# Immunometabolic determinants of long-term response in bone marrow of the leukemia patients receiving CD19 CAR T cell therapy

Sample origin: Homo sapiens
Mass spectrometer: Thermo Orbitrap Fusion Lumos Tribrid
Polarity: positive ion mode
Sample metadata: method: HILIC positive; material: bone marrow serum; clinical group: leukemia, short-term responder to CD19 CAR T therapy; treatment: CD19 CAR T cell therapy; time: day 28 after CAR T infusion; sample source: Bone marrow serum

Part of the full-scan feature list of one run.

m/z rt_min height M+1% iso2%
496.383 3.76 2.1e5 - -
301.090 3.76 2.1e5 - -
113.071 3.76 2.0e5 - -
227.184 3.76 1.9e5 - -
295.137 3.79 2.5e5 - -
121.065 3.80 3.8e5 - -
246.206 3.80 3.1e5 - -
338.342 3.80 2.4e5 - -
257.113 3.81 1.1e6 - -
280.137 3.81 5.9e5 - -
716.522 3.81 4.4e5 66 -
211.993 3.81 3.0e5 - -
232.998 3.81 3.0e5 - -
120.081 3.81 2.8e5 - -
570.355 3.81 2.5e5 - -
481.348 3.81 2.4e5 - -
454.293 3.81 2.1e5 - -
210.160 3.81 1.9e5 - -
511.359 3.81 1.8e5 - -
537.191 3.81 1.8e5 - -
296.132 3.81 1.8e5 - -
253.021 3.82 4.5e5 - -
264.143 3.82 4.1e5 - -
330.264 3.82 1.9e5 - -
97.076 3.83 7.0e5 - -
128.082 3.83 3.0e5 - -
264.146 3.84 3.2e5 - -
342.264 3.84 1.7e5 - -
479.296 3.85 1.8e5 - -
114.091 3.86 1.4e6 11 -
114.061 3.86 3.2e5 - -
113.046 3.86 3.1e5 - -
142.086 3.86 2.0e5 - -
125.071 3.87 1.8e6 - -
115.063 3.87 7.6e5 - -
142.123 3.88 1.8e5 - -
264.176 3.89 3.7e5 - -
177.139 3.89 3.2e5 - -
102.091 3.89 3.1e5 - -
478.329 3.89 2.4e5 - -
496.383 3.89 2.4e5 - -
168.982 3.89 1.9e5 - -
491.283 3.89 1.8e5 - -
718.536 3.89 1.8e5 - -
213.113 3.90 1.9e5 - -
84.081 3.90 1.8e5 - -
158.118 3.90 1.7e5 - -
534.256 3.90 1.7e5 - -
137.071 3.91 3.3e5 - -
160.060 3.91 2.1e5 - -
152.047 3.93 1.7e5 - -
125.071 3.95 1.8e6 - -
499.385 3.95 3.6e5 24 -
136.048 3.95 1.8e6 - -
217.014 3.95 2.7e5 - -
115.123 3.96 1.7e5 - -
407.192 3.97 2.1e5 - -
83.060 3.98 2.0e6 - -
217.105 3.98 3.5e5 - -
268.998 3.98 3.2e5 - -
186.995 3.98 2.5e5 - -
178.288 4.00 9.9e5 - -
86.060 4.01 1.3e6 - -
112.769 4.02 1.8e5 - -
482.405 4.03 2.4e5 - -
585.271 4.03 1.7e5 - -
113.035 4.04 1.9e5 - -
354.337 4.06 1.7e5 - -
118.123 4.08 2.0e5 - -
291.045 4.09 3.8e5 - -
396.084 4.09 2.6e5 - -
250.025 4.10 1.7e5 - -
83.060 4.11 1.9e6 9 -
283.026 4.11 4.5e5 - -
548.370 4.11 1.6e5 - -
178.290 4.12 1.2e6 - -
635.414 4.12 3.4e5 - -
181.053 4.13 4.1e5 - -
225.135 4.13 2.0e5 - -
289.047 4.14 8.4e5 - -
86.071 4.14 5.3e5 - -
213.991 4.15 4.2e5 - -
113.035 4.15 2.8e5 - -
172.119 4.15 2.2e5 - -
170.118 4.15 2.0e5 - -
114.057 4.16 1.1e6 - -
633.399 4.16 3.3e5 - -
205.134 4.16 2.3e5 - -
506.359 4.16 1.8e5 - -
156.138 4.16 1.7e5 - -
86.060 4.17 1.2e6 - -
114.076 4.17 9.6e5 - -
235.973 4.17 4.1e5 - -
114.086 4.17 3.0e5 - -
99.042 4.17 2.1e5 - -
227.138 4.18 3.7e5 - -
229.131 4.18 3.1e5 - -
114.091 4.19 4.1e5 - -
268.104 4.21 1.8e5 - -
610.402 4.22 3.0e5 - -
305.269 4.22 2.5e5 - -
709.324 4.22 1.9e5 - -
115.074 4.22 2.5e5 - -
368.279 4.22 2.0e5 - -
147.080 4.23 2.2e5 - -
152.022 4.24 2.1e5 - -
102.128 4.25 1.6e6 - -
228.122 4.25 1.2e6 - -
327.050 4.25 8.2e5 - -
112.769 4.25 3.3e5 - -
115.386 4.25 3.0e5 - -
178.288 4.26 1.4e6 - -
111.092 4.26 1.9e5 - -
87.044 4.26 1.7e5 - -
637.430 4.28 3.4e5 - -
395.207 4.28 1.7e5 - -
609.399 4.29 8.7e5 - -
249.107 4.29 5.8e5 - -
227.138 4.29 4.4e5 - -
115.073 4.30 2.7e5 - -
130.061 4.31 3.3e5 - -
111.055 4.34 1.4e6 - -
97.076 4.34 7.4e5 - -
399.162 4.34 2.5e5 - -
312.027 4.34 1.9e5 - -
129.066 4.35 1.1e6 - -
251.102 4.36 2.8e5 - -
198.185 4.36 2.0e5 - -
140.002 4.37 2.1e5 - -
148.060 4.37 1.9e5 - -
483.328 4.37 1.8e5 - -
94.040 4.39 1.8e5 - -
137.266 4.39 1.7e5 - -
232.998 4.40 2.1e5 - -
136.062 4.40 1.7e5 - -
142.123 4.40 1.7e5 - -
154.061 4.41 1.1e6 - -
286.104 4.41 8.4e5 - -
142.086 4.41 4.5e5 - -
137.059 4.41 4.3e5 - -
304.011 4.41 1.8e5 - -
274.088 4.42 7.4e5 - -
154.072 4.42 2.7e5 - -
761.587 4.43 2.4e5 - -
363.154 4.43 2.1e5 - -
149.071 4.43 1.9e5 - -
367.238 4.43 1.7e5 - -
110.035 4.44 9.7e5 - -
268.104 4.44 6.3e5 - -
119.035 4.44 5.3e5 - -
129.066 4.45 1.5e6 - -
112.051 4.45 1.2e6 - -
116.107 4.45 7.8e5 - -
230.140 4.45 4.0e5 - -
166.097 4.45 3.8e5 - -
292.118 4.45 2.7e5 - -
380.229 4.45 2.2e5 - -
482.406 4.45 1.9e5 - -
363.180 4.45 1.6e5 - -
295.066 4.46 5.1e5 - -
267.142 4.46 2.2e5 - -
203.062 4.47 4.4e5 - -
175.002 4.47 3.1e5 - -
136.825 4.47 2.2e5 - -
191.082 4.48 1.9e5 - -
137.054 4.49 1.2e6 - -
137.060 4.49 2.9e5 - -
116.107 4.50 1.0e6 - -
537.191 4.50 1.8e5 - -
239.994 4.50 1.7e5 - -
137.107 4.50 1.6e5 - -
137.039 4.51 1.2e6 - -
114.091 4.51 9.3e5 - -
162.066 4.51 8.8e5 - -
101.107 4.51 3.4e5 - -
95.085 4.52 3.2e5 - -
115.069 4.53 1.4e6 - -
108.056 4.53 1.1e6 - -
178.288 4.53 8.9e5 - -
81.045 4.53 8.1e5 - -
165.113 4.53 5.5e5 - -
264.146 4.53 2.8e5 - -
294.206 4.53 2.2e5 - -
322.295 4.53 3.1e5 - -
424.343 4.53 1.9e5 - -
250.144 4.53 1.8e5 - -
97.076 4.54 8.2e5 - -
178.290 4.54 6.8e5 - -
279.142 4.54 4.1e5 - -
121.065 4.54 3.7e5 - -
276.196 4.54 2.1e5 - -
130.159 4.55 7.2e5 - -
97.040 4.55 6.5e5 - -
264.143 4.55 3.6e5 - -
336.326 4.55 2.4e5 - -
482.405 4.55 2.1e5 - -
301.090 4.55 1.7e5 - -
122.071 4.56 8.8e5 - -
139.123 4.56 8.3e5 - -
533.255 4.56 7.2e5 26 -
113.046 4.56 4.1e5 - -
261.160 4.56 3.3e5 - -
147.080 4.56 3.2e5 - -
205.134 4.56 2.9e5 - -
350.327 4.56 1.8e5 - -
173.132 4.56 1.7e5 - -
314.159 4.57 2.2e5 - -
395.206 4.59 2.6e5 - -
550.387 4.59 2.6e5 - -
250.025 4.59 2.4e5 - -
198.185 4.59 2.4e5 - -
379.174 4.59 2.2e5 - -
168.982 4.59 1.8e5 - -
116.107 4.60 1.5e6 - -
338.158 4.60 2.8e5 - -
664.457 4.60 2.6e5 - -
156.138 4.60 2.2e5 - -
80.049 4.60 1.9e5 - -
229.004 4.61 8.0e5 - -
112.050 4.61 7.1e5 - -
115.069 4.61 6.8e5 - -
222.113 4.61 3.4e5 - -
264.176 4.61 3.3e5 - -
292.118 4.61 2.6e5 - -
354.337 4.61 1.9e5 - -
200.997 4.61 1.9e5 - -
148.039 4.61 1.7e5 - -
230.175 4.61 1.7e5 - -
266.139 4.62 1.1e6 - -
114.091 4.62 1.0e6 - -
380.168 4.62 4.7e5 32 -
578.254 4.62 4.3e5 - -
253.021 4.62 3.6e5 - -
319.284 4.62 2.8e5 - -
126.111 4.62 2.8e5 - -
211.993 4.62 2.0e5 - -
109.065 4.62 1.9e5 - -
583.255 4.62 1.8e5 - -
784.585 4.62 1.7e5 - -
210.009 4.62 1.7e5 - -
191.143 4.62 1.6e5 - -
228.196 4.63 1.0e6 17 -
285.095 4.63 8.1e5 - -
137.071 4.63 4.7e5 - -
350.158 4.63 3.3e5 - -
328.110 4.63 2.8e5 - -
87.044 4.63 2.5e5 - -
97.065 4.63 2.5e5 - -
170.117 4.63 2.2e5 - -
89.060 4.63 1.9e5 - -
289.257 4.64 2.6e5 - -
446.181 4.65 2.1e5 - -
294.134 4.66 1.2e6 19 12
262.144 4.66 5.0e5 - -
258.109 4.66 4.0e5 - -
118.065 4.66 3.7e5 - -
123.080 4.66 3.5e5 - -
147.055 4.66 3.5e5 - -
101.107 4.66 3.4e5 - -
145.076 4.66 3.3e5 - -
226.180 4.67 1.2e6 - -
144.982 4.67 1.1e6 - -
129.066 4.67 8.1e5 - -
244.191 4.67 7.5e5 - -
258.206 4.67 3.4e5 - -
280.154 4.67 3.3e5 - -
128.071 4.67 2.8e5 - -
172.133 4.67 2.2e5 - -
232.998 4.67 2.1e5 - -
550.629 4.67 1.8e5 - -
109.076 4.67 1.8e5 - -
100.112 4.67 1.7e5 - -
332.149 4.67 1.7e5 - -
203.220 4.67 1.6e5 - -
102.128 4.68 1.1e6 - -
265.156 4.68 2.4e5 - -
97.040 4.69 7.2e5 - -
191.070 4.69 2.3e5 - -
445.178 4.70 7.3e5 - -
280.137 4.70 5.3e5 - -
291.253 4.70 4.4e5 - -
248.128 4.70 2.8e5 - -
118.032 4.70 2.3e5 - -
198.149 4.70 1.9e5 - -
97.076 4.71 9.1e5 - -
88.076 4.71 8.3e5 - -
268.998 4.71 3.5e5 - -
104.992 4.71 3.2e5 - -
106.040 4.71 3.2e5 - -
186.994 4.71 3.2e5 - -
165.066 4.72 1.7e5 - -
132.987 4.72 1.7e5 - -
310.201 4.72 1.6e5 - -
394.353 4.73 1.9e5 - -
294.206 4.73 1.7e5 - -
166.061 4.73 1.6e5 - -
102.128 4.73 1.5e6 - -
114.091 4.73 9.6e5 - -
352.306 4.73 3.3e5 - -
242.212 4.73 1.9e5 - -
97.076 4.74 9.4e5 - -
74.060 4.74 8.6e5 - -
277.155 4.74 2.1e5 - -
702.563 4.74 1.8e5 - -
305.269 4.75 3.2e5 - -
207.124 4.75 2.2e5 - -
267.084 4.75 1.7e5 - -
102.128 4.78 1.4e6 - -
221.092 4.78 4.9e5 - -
148.112 4.78 2.0e5 - -
221.137 4.78 1.9e5 - -
313.118 4.78 1.7e5 - -
97.040 4.79 9.2e5 - -
130.159 4.79 9.0e5 - -
228.020 4.79 4.4e5 - -
338.342 4.79 2.1e5 - -
432.281 4.79 1.8e5 - -
148.097 4.80 3.7e5 - -
109.101 4.80 2.2e5 - -
122.081 4.80 1.8e5 - -
81.045 4.81 1.2e6 - -
112.076 4.81 3.8e5 - -
335.279 4.81 3.4e5 - -
308.280 4.81 3.2e5 - -
336.311 4.81 2.7e5 - -
142.123 4.81 1.8e5 - -
579.256 4.81 1.8e5 - -
461.207 4.81 1.7e5 - -
484.254 4.82 5.6e5 - -
372.311 4.82 3.8e5 - -
160.060 4.82 3.5e5 - -
119.086 4.82 1.8e5 - -
313.274 4.82 1.7e5 - -
234.149 4.82 1.6e5 - -
250.144 4.82 1.6e5 - -
352.321 4.83 4.5e5 - -
109.059 4.83 2.7e5 - -
575.256 4.83 2.2e5 - -
570.355 4.84 4.7e5 39 -
135.044 4.84 2.2e5 - -
283.175 4.85 2.5e5 - -
585.270 4.85 2.5e5 - -
388.254 4.85 2.1e5 - -
242.284 4.86 2.8e5 - -
675.543 4.86 1.8e5 - -
391.167 4.86 1.6e5 - -
179.118 4.87 2.6e5 - -
271.014 4.87 2.0e5 - -
97.040 4.88 1.2e6 - -
218.092 4.88 6.8e5 - -
214.253 4.88 2.2e5 - -
548.369 4.89 3.7e5 36 -
153.139 4.89 2.4e5 - -
178.287 4.90 8.3e5 - -
310.201 4.90 1.8e5 - -
247.088 4.90 1.7e5 - -
81.045 4.91 1.4e6 - -
97.076 4.91 9.3e5 - -
88.076 4.91 8.6e5 - -
274.274 4.91 4.9e5 - -
344.228 4.91 2.2e5 - -
130.086 4.91 1.9e5 - -
126.091 4.91 1.8e5 - -
134.096 4.91 1.7e5 - -
370.295 4.92 1.3e6 - -
527.380 4.92 3.0e5 - -
218.154 4.92 2.8e5 - -
212.165 4.92 2.7e5 - -
479.332 4.92 2.3e5 - -
186.222 4.92 2.2e5 - -
227.184 4.92 1.9e5 - -
424.364 4.92 1.7e5 - -
341.305 4.92 1.6e5 - -
296.170 4.92 1.6e5 - -
220.133 4.93 9.3e5 - -
213.113 4.93 3.6e5 - -
152.047 4.93 2.9e5 - -
106.086 4.93 2.9e5 - -
528.307 4.93 2.8e5 - -
290.269 4.93 2.8e5 - -
121.101 4.93 1.8e5 - -
122.081 4.93 1.7e5 - -
102.128 4.94 1.4e6 - -
161.071 4.94 5.3e5 - -
90.055 4.94 2.7e5 - -
466.329 4.94 1.6e5 - -
506.360 4.95 2.2e5 - -
354.337 4.96 2.0e5 - -
219.174 4.97 2.8e5 - -
159.076 4.98 8.3e5 - -
163.050 4.98 3.6e5 - -
504.343 4.98 1.7e5 - -
81.045 4.99 1.4e6 - -
481.348 4.99 5.4e5 - -
170.129 4.99 1.7e5 - -
464.283 5.00 5.5e5 42 -
150.112 5.01 1.9e5 - -
165.139 5.01 1.9e5 - -
203.220 5.01 1.7e5 - -
119.085 5.01 1.7e5 - -
